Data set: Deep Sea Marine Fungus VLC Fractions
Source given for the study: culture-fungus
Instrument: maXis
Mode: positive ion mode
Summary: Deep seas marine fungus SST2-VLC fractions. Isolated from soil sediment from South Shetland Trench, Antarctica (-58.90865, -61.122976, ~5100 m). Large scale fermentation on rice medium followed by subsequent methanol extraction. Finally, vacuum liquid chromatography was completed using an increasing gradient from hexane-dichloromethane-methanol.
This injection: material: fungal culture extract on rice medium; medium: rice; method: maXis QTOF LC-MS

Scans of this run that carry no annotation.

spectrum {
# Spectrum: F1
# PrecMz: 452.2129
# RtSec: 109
452.2124=100
250.1069=42
179.0334=20
175.1179=9
196.0592=9
208.0599=5
251.1090=5
278.1014=5
116.0692=4
194.0443=4
195.0277=4
180.0378=3
151.0375=3
294.0616=3
373.0524=2
248.0549=2
122.0805=2
279.1018=2
266.0643=2
131.1178=2
337.0999=2
178.0505=2
}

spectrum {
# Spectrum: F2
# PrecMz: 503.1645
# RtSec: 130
457.1593=100
208.0599=73
503.1647=43
179.0332=42
458.1625=31
262.1070=13
196.0599=9
209.0628=9
234.0759=7
288.0859=6
151.0393=6
501.1498=6
153.0544=5
236.0904=4
459.1638=4
260.0912=4
194.0450=4
180.0370=3
110.0585=2
}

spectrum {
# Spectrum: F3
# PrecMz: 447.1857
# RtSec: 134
264.1226=100
292.1169=67
208.0598=66
447.1861=36
179.0332=34
222.0757=18
265.1260=15
196.0604=8
312.0715=7
293.1219=6
110.0712=6
151.0392=6
209.0628=6
300.0839=4
180.0383=4
234.0758=4
156.0761=4
223.0796=4
445.1681=3
445.1254=3
181.0481=3
444.1272=3
}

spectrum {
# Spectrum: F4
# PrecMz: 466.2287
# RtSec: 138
466.2285=100
208.0599=47
264.1224=24
222.0753=17
179.0330=15
175.1182=12
292.1171=5
265.1261=4
209.0629=4
196.0602=3
223.0773=2
130.0976=2
116.0702=2
158.0920=1
180.0378=1
464.2153=1
112.0862=1
436.1717=1
194.0438=1
}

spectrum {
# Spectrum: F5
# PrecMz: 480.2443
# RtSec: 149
480.2440=100
208.0598=49
264.1222=34
196.0604=19
292.1178=17
265.1261=11
179.0333=9
445.1686=6
209.0629=5
194.0443=3
476.1180=3
316.0805=3
197.0628=2
110.0700=2
151.0380=2
189.1333=2
444.0914=2
222.0756=2
478.1276=2
293.1196=2
329.0643=2
262.1061=2
}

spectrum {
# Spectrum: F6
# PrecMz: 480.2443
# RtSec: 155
480.2440=100
208.0601=43
264.1222=29
179.0337=13
222.0750=10
209.0631=5
292.1185=4
265.1265=4
196.0607=3
445.1227=3
110.0718=2
459.1369=2
445.1727=2
207.0294=2
233.0808=2
476.1201=2
180.0364=2
130.0846=2
329.0659=2
151.0379=1
445.0906=1
194.0443=1
}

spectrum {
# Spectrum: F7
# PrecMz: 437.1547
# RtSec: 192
437.1548=100
262.1068=70
324.0714=51
194.0439=41
179.0333=27
195.0290=23
225.0385=21
403.0669=14
371.0400=14
315.0485=12
151.0386=12
208.0613=12
290.1008=11
435.0931=11
263.1111=10
317.0650=9
298.1069=9
196.0593=9
375.0702=9
363.0818=9
343.0439=9
372.0436=8
}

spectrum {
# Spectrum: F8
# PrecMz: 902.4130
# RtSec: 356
722.3718=100
222.0757=52
723.3754=40
343.0805=31
292.0809=30
560.3204=24
736.3301=16
357.0592=16
738.3436=14
382.2943=13
329.0644=13
250.0704=12
364.2834=11
561.3216=11
724.3785=11
736.3667=10
114.0542=9
737.3339=8
369.0956=8
344.0846=7
355.0806=7
140.0327=6
}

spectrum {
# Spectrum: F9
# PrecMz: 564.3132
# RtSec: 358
564.3123=100
562.4191=25
208.0597=9
236.0913=7
402.2597=3
158.9636=2
380.2769=2
296.2936=2
179.0336=2
209.0638=1
403.2635=1
381.2820=1
112.0395=1
404.2758=1
560.4030=1
297.2960=1
362.2675=1
180.0360=1
382.2932=1
107.0841=1
237.0954=1
404.2384=1
}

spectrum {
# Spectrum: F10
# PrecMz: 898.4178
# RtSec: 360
343.0804=100
344.0837=18
736.3666=11
369.0960=6
737.3701=4
345.0860=2
395.0749=2
722.3712=2
}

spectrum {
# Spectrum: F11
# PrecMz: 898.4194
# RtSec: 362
343.0805=100
344.0839=19
722.3526=13
736.3658=12
369.0956=7
737.3695=6
723.3555=4
355.0799=3
329.0643=3
345.0858=3
395.0753=2
734.3509=2
405.0589=2
}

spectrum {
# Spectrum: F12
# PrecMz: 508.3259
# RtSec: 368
508.3249=100
208.0600=21
179.0331=15
194.0441=10
236.0544=6
476.2992=6
458.2878=5
196.0598=5
195.0282=4
209.0630=4
238.0700=3
506.3079=2
477.3029=2
180.0369=2
209.0453=2
195.0462=2
153.0546=2
151.0386=1
428.2775=1
220.0586=1
158.9639=1
95.0859=1
}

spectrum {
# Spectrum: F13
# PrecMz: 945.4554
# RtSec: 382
766.3771=100
767.3808=40
349.0690=18
716.3411=17
698.3300=17
768.3843=11
520.1211=9
788.3599=8
699.3342=8
717.3444=7
566.3273=5
706.3554=5
399.1050=5
670.3344=5
688.3460=5
438.1177=4
350.0736=4
680.3195=3
707.3613=3
940.3889=3
448.1015=3
357.0604=3
}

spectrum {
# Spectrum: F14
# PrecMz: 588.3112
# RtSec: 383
588.3103=100
585.3221=51
586.4193=22
586.3254=17
426.2572=17
382.2961=5
584.3021=3
427.2622=3
112.1121=2
408.2477=2
114.0547=2
158.0189=2
426.3194=1
468.2661=1
558.4234=1
383.2967=1
336.3253=1
}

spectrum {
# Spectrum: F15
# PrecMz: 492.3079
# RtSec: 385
337.2732=100
492.3081=57
338.2758=33
474.2963=24
95.0864=8
158.9620=8
107.0858=7
156.0414=6
230.0784=5
319.2611=5
490.3123=5
120.9866=4
121.0990=4
475.2977=4
212.0679=4
313.0282=3
149.9651=3
262.9658=3
123.1144=3
297.2781=3
289.1591=3
489.2335=3
}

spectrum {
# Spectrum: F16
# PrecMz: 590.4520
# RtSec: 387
590.4507=100
588.3099=45
324.3254=41
208.0599=14
250.1070=10
325.3289=9
586.3252=6
426.2585=5
179.0333=2
586.4194=2
588.4318=2
382.2937=2
209.0644=2
181.0492=2
587.3285=2
408.3101=2
307.1632=1
251.1113=1
158.0186=1
572.4407=1
587.4261=1
427.2633=1
}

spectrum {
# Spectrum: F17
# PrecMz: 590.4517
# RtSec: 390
590.4509=100
208.0600=35
588.3094=27
236.0914=27
324.3250=16
179.0338=5
426.2574=4
250.1070=4
586.3264=4
325.3289=3
237.0944=3
209.0632=3
382.2954=2
408.3098=1
588.4348=1
587.3286=1
427.2617=1
586.4193=1
409.3140=1
338.3398=1
109.1006=1
180.0365=1
}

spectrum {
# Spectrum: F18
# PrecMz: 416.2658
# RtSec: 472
416.2663=100
413.2657=60
414.2683=11
120.9871=9
149.0230=9
413.3204=5
301.1408=3
166.9837=3
322.2705=3
158.9625=3
189.0144=2
413.2275=2
184.8891=2
155.0110=2
280.2660=2
414.4049=2
412.3922=2
95.0842=1
332.1152=1
132.9733=1
355.1797=1
164.9279=1
}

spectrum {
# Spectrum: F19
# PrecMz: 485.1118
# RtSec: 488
485.1113=100
283.1748=4
120.9862=4
158.9638=3
133.0846=2
313.2728=2
177.1119=2
223.0627=2
300.0609=1
284.1757=1
225.0601=1
224.0630=1
107.9662=1
441.3041=1
413.2631=1
184.8888=1
297.0838=1
315.1770=1
133.1013=1
447.2828=1
249.9159=1
465.3790=1
}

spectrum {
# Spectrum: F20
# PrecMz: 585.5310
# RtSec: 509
304.2606=100
301.1404=20
305.2636=19
581.3479=5
120.9866=5
582.2985=2
302.1451=2
424.3417=2
426.2592=2
}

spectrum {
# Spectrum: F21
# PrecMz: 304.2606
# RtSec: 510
304.2610=100
301.1390=12
302.1436=9
262.9659=6
168.9805=5
131.0007=5
151.0072=4
264.9641=3
120.9858=3
244.9947=3
162.9064=3
148.9731=3
149.9454=3
166.9866=2
107.9675=2
280.9743=2
118.9626=2
169.0180=2
191.0001=2
132.9711=2
263.0045=2
148.9371=2
}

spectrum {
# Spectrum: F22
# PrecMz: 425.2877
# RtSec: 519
425.2865=100
120.9869=15
158.9641=4
384.1927=4
301.1389=4
286.9719=3
184.8899=3
127.1124=2
385.2319=2
342.2694=2
282.8867=1
129.9884=1
324.3253=1
313.2737=1
423.2309=1
385.1530=1
190.9000=1
149.0106=1
309.2801=1
218.9841=1
140.0688=1
422.3938=1
}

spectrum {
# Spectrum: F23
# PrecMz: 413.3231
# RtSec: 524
413.3230=100
273.0287=9
120.9874=3
274.0318=2
158.9641=1
316.9819=1
301.1391=1
411.2502=1
410.3247=1
118.9714=1
115.0354=1
411.3100=1
274.9045=1
184.8882=1
}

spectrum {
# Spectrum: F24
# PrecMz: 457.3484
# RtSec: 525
457.3487=100
413.1837=19
120.9868=12
414.1888=5
273.0285=4
413.2631=4
184.8882=4
455.1885=3
454.4410=3
158.9633=3
455.2139=3
256.9609=3
455.3304=2
415.1907=2
455.4429=2
453.2979=2
399.1802=1
454.2883=1
162.9076=1
175.0347=1
301.1408=1
95.0831=1
}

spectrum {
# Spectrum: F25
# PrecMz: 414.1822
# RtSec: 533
414.1820=100
357.2027=40
289.1434=9
105.0696=7
290.1489=6
288.1384=6
275.1247=5
274.1204=4
273.0284=3
120.9868=3
358.2061=3
106.0734=2
273.1138=2
350.3021=2
108.0438=1
301.1417=1
402.2060=1
274.0302=1
291.1527=1
158.9634=1
306.1485=1
}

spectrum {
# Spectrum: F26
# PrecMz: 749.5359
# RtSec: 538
749.5364=100
120.9868=8
745.5832=6
744.5833=4
469.3287=3
746.5867=2
357.2029=2
414.1822=2
316.9827=2
184.8895=1
413.2659=1
583.4400=1
301.1401=1
286.9725=1
728.5589=1
649.4457=1
747.5885=1
302.1447=1
584.4433=1
135.0028=1
727.5562=1
218.9858=1
}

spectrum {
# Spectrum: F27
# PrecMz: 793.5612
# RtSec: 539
793.5624=100
120.9867=13
789.6109=6
788.6069=6
588.3101=4
286.9717=3
790.6117=2
316.9831=2
520.9448=2
469.3288=2
184.8882=2
437.2028=2
461.2011=1
136.9606=1
602.3250=1
610.2935=1
627.4695=1
588.9312=1
693.4665=1
274.9059=1
772.5806=1
117.0941=1
}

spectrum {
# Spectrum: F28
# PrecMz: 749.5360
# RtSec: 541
749.5365=100
745.5825=7
120.9871=6
744.5806=5
469.3299=2
746.5856=2
301.1408=1
413.2670=1
316.9818=1
286.9724=1
357.2023=1
470.3342=1
649.4493=1
184.8893=1
727.5513=1
274.9010=1
728.5575=1
437.2018=1
480.9037=1
136.9106=1
747.5150=1
222.0769=1
}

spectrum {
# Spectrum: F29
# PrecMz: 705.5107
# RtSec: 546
705.5100=100
120.9866=10
701.5568=5
184.8885=3
158.9641=2
644.0102=2
702.5593=2
437.2043=2
700.5577=2
702.2863=2
256.9613=1
286.9712=1
136.9601=1
676.2850=1
295.9701=1
274.9040=1
316.9824=1
140.0687=1
684.5327=1
294.9402=1
703.4930=1
226.9529=1
}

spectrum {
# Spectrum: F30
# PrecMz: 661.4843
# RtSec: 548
661.4840=100
120.9868=11
657.5352=3
286.9706=2
256.9609=2
316.9811=2
184.8885=2
656.5262=2
135.0021=1
602.3275=1
324.9480=1
640.5057=1
392.9358=1
469.3253=1
222.0782=1
496.3908=1
543.3827=1
659.4692=1
615.2501=1
659.5385=1
221.0641=1
630.3028=1
}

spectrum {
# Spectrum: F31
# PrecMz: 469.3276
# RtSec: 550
469.3278=100
120.9867=3
466.4402=2
158.9631=2
302.2453=1
467.4435=1
449.3816=1
133.0852=1
239.1496=1
265.9610=1
467.2757=1
465.2965=1
465.3139=1
427.2012=1
467.3290=1
290.8977=1
333.9489=1
129.9867=1
413.2670=1
}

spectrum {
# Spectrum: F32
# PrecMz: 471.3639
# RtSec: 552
469.3273=100
471.3644=52
302.2448=5
468.4525=3
120.9868=3
129.9868=2
}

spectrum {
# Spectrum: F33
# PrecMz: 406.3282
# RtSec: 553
406.3282=100
360.3228=56
361.3261=12
120.9873=4
250.1775=3
195.1233=2
339.1562=2
184.8884=2
236.1609=2
362.3289=2
222.9124=1
158.9634=1
}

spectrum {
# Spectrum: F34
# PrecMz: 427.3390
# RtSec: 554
427.3382=100
158.9637=16
120.9872=7
144.0631=4
226.9510=3
385.2351=3
357.1443=3
184.8883=3
425.2094=3
282.8837=3
425.3212=2
338.3448=2
140.0672=2
425.3026=1
162.9058=1
109.1000=1
169.0253=1
309.2783=1
424.3081=1
136.9797=1
268.9565=1
288.9205=1
}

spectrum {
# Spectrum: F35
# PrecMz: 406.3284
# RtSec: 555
406.3282=100
360.3227=57
361.3263=13
222.9120=2
136.9604=2
362.3287=2
339.1565=2
120.9872=1
129.9865=1
}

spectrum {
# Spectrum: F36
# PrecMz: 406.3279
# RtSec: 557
406.3281=100
360.3227=59
361.3261=11
120.9861=2
362.3291=1
136.9603=1
}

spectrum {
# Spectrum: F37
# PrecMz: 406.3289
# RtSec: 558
406.3283=100
360.3229=54
361.3256=12
120.9868=3
222.9124=2
129.9875=2
158.9646=2
184.8877=2
135.0018=2
362.3281=1
136.9613=1
}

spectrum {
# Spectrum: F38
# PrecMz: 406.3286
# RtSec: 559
406.3282=100
360.3229=57
361.3265=12
120.9872=4
136.9610=3
129.9877=2
222.9114=2
339.1548=2
158.9625=2
135.0023=2
184.8895=2
224.9070=1
132.9867=1
}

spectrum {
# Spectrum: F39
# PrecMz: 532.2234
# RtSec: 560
358.3069=100
120.9866=52
532.2241=40
360.3230=25
469.3272=25
359.3095=22
529.4049=22
529.3696=20
256.9620=17
530.4709=12
404.3124=10
470.3318=7
530.4078=7
530.3705=6
184.8885=5
361.3259=5
376.3185=5
528.4553=4
405.3166=3
324.9492=3
158.9635=3
336.3271=3
}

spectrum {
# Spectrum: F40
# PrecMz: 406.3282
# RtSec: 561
406.3280=100
360.3228=65
361.3263=15
120.9870=6
222.9111=4
129.9869=4
136.9607=3
135.0016=3
158.9635=3
224.9071=2
184.8880=2
132.9861=2
165.0185=2
362.3311=2
115.0379=2
339.1579=1
}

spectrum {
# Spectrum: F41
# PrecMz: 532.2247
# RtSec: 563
358.3075=100
120.9868=75
532.2244=45
256.9616=39
469.3269=34
359.3104=29
529.3709=25
529.4060=21
360.3233=20
530.4692=20
470.3290=11
404.3129=11
184.8883=10
530.3712=9
530.4086=7
376.3177=5
361.3254=5
528.4546=5
158.9636=5
392.9344=4
529.4562=4
226.9510=4
}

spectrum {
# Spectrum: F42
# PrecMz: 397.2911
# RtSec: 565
397.2916=100
120.9864=8
394.2572=4
158.9636=3
184.8874=2
115.0363=2
135.0019=2
128.0711=2
395.2529=2
349.2545=2
219.1724=2
395.3105=1
121.9909=1
107.9648=1
357.2044=1
129.9869=1
304.2592=1
348.2480=1
212.8820=1
302.1424=1
276.8994=1
306.2779=1
}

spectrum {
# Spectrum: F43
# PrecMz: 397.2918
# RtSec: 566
397.2914=100
120.9865=11
394.2544=4
158.9630=3
128.0696=3
395.2557=2
219.1720=2
184.8893=2
357.2030=2
115.0364=2
395.2388=2
282.8858=2
348.2479=1
136.9589=1
142.9689=1
107.9679=1
284.9491=1
135.0031=1
140.0703=1
222.9085=1
123.9399=1
274.9034=1
}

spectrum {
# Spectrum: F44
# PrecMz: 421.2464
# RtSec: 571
120.9867=100
196.9974=65
309.1219=57
421.2458=38
286.9720=25
158.9629=15
216.9216=9
184.8890=8
107.9655=8
226.9513=8
218.9863=6
149.0225=5
419.3070=5
310.1247=5
256.9627=5
188.9751=4
216.9693=4
195.1222=4
242.8491=4
129.9877=3
217.0812=3
140.0694=3
}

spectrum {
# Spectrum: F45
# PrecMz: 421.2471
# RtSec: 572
120.9868=100
196.9973=51
309.1216=40
421.2475=30
286.9721=19
216.9232=11
218.9845=10
184.8877=10
158.9633=9
226.9506=7
282.8849=6
310.1269=5
419.3076=5
218.9208=5
129.9849=4
107.9655=4
198.0014=4
149.0225=4
385.2322=4
341.2662=4
175.0341=3
418.2222=3
}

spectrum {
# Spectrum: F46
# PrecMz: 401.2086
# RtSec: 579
398.3324=100
397.3272=51
129.9872=30
120.9871=27
399.3061=17
399.3379=17
398.2946=13
401.2096=13
399.2118=11
158.9643=11
283.2631=10
197.9743=9
265.9615=8
397.2952=7
398.2380=7
136.9599=6
399.2694=5
246.9713=5
222.9129=5
399.1784=5
301.1416=4
184.8892=4
}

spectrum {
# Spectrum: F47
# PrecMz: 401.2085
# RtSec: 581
398.3347=100
129.9870=96
397.3282=52
399.3076=47
120.9870=43
399.3401=22
401.2100=20
158.9633=20
398.2954=20
399.2109=17
398.2390=16
399.2690=14
283.2612=14
197.9735=13
136.9596=11
397.2933=10
399.1759=9
219.1749=8
265.9619=7
246.9715=7
267.0967=6
399.1569=6
}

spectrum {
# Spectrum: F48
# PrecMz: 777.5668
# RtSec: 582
777.5675=100
120.9871=16
775.5516=3
184.8880=3
772.6106=2
286.9734=2
773.6205=2
256.9618=2
282.8873=2
135.0028=1
316.9832=1
385.2324=1
136.9608=1
413.2650=1
200.8634=1
132.9854=1
386.2379=1
774.6165=1
128.9518=1
226.9507=1
158.9632=1
588.3136=1
}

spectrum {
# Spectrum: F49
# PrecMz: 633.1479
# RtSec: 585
633.1484=100
120.9869=6
631.4730=5
226.9519=3
631.4368=2
362.9259=1
158.9641=1
184.8874=1
294.9388=1
286.9742=1
256.9615=1
373.1001=1
372.1011=1
430.9122=1
630.5933=1
356.0687=1
371.1017=1
316.9861=1
295.9716=1
355.0698=1
281.0494=1
266.9989=1
}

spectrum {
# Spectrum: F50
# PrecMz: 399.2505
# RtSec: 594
399.2503=100
120.9866=26
397.2925=19
129.9870=17
397.3261=12
397.2700=10
301.1392=8
136.9622=8
158.9628=8
273.1092=6
184.8890=5
357.2024=4
283.2630=4
197.9741=4
171.0057=4
282.8865=4
135.0022=3
123.9411=3
396.2548=3
337.3083=3
360.3247=3
226.9510=3
}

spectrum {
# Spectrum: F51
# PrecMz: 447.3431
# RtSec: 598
447.3431=100
120.9866=17
149.0228=8
385.2331=8
443.3310=5
369.2968=5
107.9667=4
158.9634=4
226.9501=4
184.8891=3
175.0337=3
256.9625=3
445.3457=3
128.9524=3
243.9436=2
242.9259=2
174.9373=2
393.2386=2
392.2296=2
136.9603=2
443.2911=2
444.3344=2
}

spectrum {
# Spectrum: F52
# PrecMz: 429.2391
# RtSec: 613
226.9512=100
158.9638=85
427.2440=28
120.9873=24
429.2392=15
427.3013=13
425.3242=12
294.9402=11
311.2938=7
426.3254=6
427.3370=6
295.9760=4
385.2327=3
159.9673=3
227.9545=2
309.2753=2
121.9891=2
129.9870=2
}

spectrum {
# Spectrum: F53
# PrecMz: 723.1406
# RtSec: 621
723.1404=100
120.9868=84
286.9731=12
316.9819=11
256.9622=9
450.8933=9
226.9504=6
588.3093=6
218.9840=6
184.8881=5
520.9440=5
452.9549=4
158.9643=4
282.8874=3
514.8457=3
136.9608=3
117.0903=3
382.9049=3
460.9240=3
310.8802=3
324.9482=3
589.3128=3
}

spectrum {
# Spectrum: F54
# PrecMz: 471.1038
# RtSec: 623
471.1041=100
172.1151=34
116.0525=33
129.9870=16
469.3845=16
413.2653=15
128.1432=9
427.2795=8
265.9621=7
120.9867=6
469.3464=5
286.0348=5
414.2693=5
158.9641=4
132.9868=3
173.1179=3
469.3164=3
135.0023=3
226.9509=3
428.2845=3
467.3699=3
136.9607=2
}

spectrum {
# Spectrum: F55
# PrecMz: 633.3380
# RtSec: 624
633.3377=100
120.9868=56
226.9506=41
362.9254=26
158.9637=18
149.0232=15
294.9387=14
430.9133=13
256.9617=9
295.9724=9
184.8882=7
135.0028=6
286.9720=6
129.9870=5
316.9820=5
631.4157=4
631.5976=4
392.9355=3
630.5950=3
631.1097=3
324.9468=3
136.9627=3
}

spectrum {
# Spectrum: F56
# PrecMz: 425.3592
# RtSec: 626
425.3590=100
120.9871=25
422.3303=5
286.9720=4
421.3293=2
218.9852=2
301.1412=1
218.9191=1
423.2334=1
256.9622=1
121.9911=1
136.9599=1
188.9747=1
135.0030=1
423.3342=1
282.8846=1
385.2343=1
}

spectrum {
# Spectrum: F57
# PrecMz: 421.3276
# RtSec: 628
421.3278=100
120.9867=84
286.9719=19
216.9223=13
218.9851=8
158.9633=6
226.9519=6
218.9195=5
148.9818=4
149.0223=4
184.8887=3
256.9607=3
151.0953=2
188.9736=2
287.1411=2
129.9871=2
419.2581=2
216.9699=2
}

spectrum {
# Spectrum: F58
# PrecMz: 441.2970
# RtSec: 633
441.2967=100
301.1405=16
120.9868=13
439.3173=13
136.9605=5
371.1636=3
129.9873=3
273.1103=3
302.1436=3
437.3008=2
218.9853=2
438.3337=2
286.9708=2
438.3059=2
439.2846=1
302.9446=1
373.2342=1
439.3462=1
175.0334=1
243.9419=1
315.1568=1
107.9668=1
}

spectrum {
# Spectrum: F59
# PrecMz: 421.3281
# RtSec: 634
120.9868=100
421.3278=80
286.9715=20
216.9217=11
226.9520=9
158.9632=8
149.0228=8
218.9844=8
129.9871=5
256.9620=4
218.9192=4
148.9814=3
184.8885=3
188.9731=3
294.9397=2
}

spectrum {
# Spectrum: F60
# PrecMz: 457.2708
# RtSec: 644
120.9868=100
256.9619=41
453.3533=34
455.2778=18
455.3320=16
454.3571=15
457.2732=11
413.2659=8
129.9873=5
455.1887=5
158.9639=5
184.8880=4
414.2672=4
317.9879=4
188.9745=3
345.2148=3
265.9606=3
455.4318=3
454.4397=3
283.2616=3
313.2174=3
184.9787=2
}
